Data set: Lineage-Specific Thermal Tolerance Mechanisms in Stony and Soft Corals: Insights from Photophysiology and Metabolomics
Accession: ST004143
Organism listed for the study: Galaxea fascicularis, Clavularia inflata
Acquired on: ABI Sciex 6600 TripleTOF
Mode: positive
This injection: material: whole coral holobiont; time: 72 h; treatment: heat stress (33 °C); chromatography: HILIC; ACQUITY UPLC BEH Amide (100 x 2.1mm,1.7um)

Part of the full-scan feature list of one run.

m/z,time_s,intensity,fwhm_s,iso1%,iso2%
72.506,156,5.8e6,3,-,-
768.635,156,3.7e6,4,37,-
72.617,156,2.6e6,5,-,-
361.358,156,2.5e6,3,-,-
77.615,156,2.2e6,3,-,-
692.486,156,1.8e6,3,-,-
641.527,156,1.7e6,4,-,-
687.502,156,1.6e6,3,-,-
282.013,156,1.5e6,9,-,-
72.953,156,1.4e6,3,-,-
788.642,156,1.2e6,3,-,-
71.173,157,1.2e7,6,-,-
688.492,157,9.5e6,3,40,-
620.489,157,5.7e6,4,37,-
167.048,157,5.3e6,11,-,-
71.284,157,4.6e6,6,-,-
736.571,157,4.4e6,17,-,-
790.656,157,3.5e6,7,53,-
804.670,157,2.7e6,9,50,-
98.097,157,2.1e6,7,-,-
162.077,157,1.3e6,15,-,-
124.024,158,9.5e6,13,-,-
661.484,158,7.5e6,3,46,-
70.949,158,7.5e6,3,-,-
1002.615,158,7.1e6,3,58,41
672.520,158,5.8e6,6,50,-
838.640,158,4.2e6,3,-,-
166.051,158,4.1e6,13,-,-
385.274,158,3.5e6,4,-,-
71.060,158,3.0e6,6,-,-
160.045,158,3.0e6,12,-,-
1007.569,158,3.0e6,3,-,-
144.032,158,2.2e6,11,-,-
802.655,158,2.1e6,9,67,-
126.022,158,2.0e6,8,-,-
678.470,158,1.9e6,4,-,-
185.059,158,1.3e6,11,-,-
749.574,158,9.6e5,3,-,-
738.624,158,7.3e6,6,44,-
282.191,158,5.2e6,3,-,-
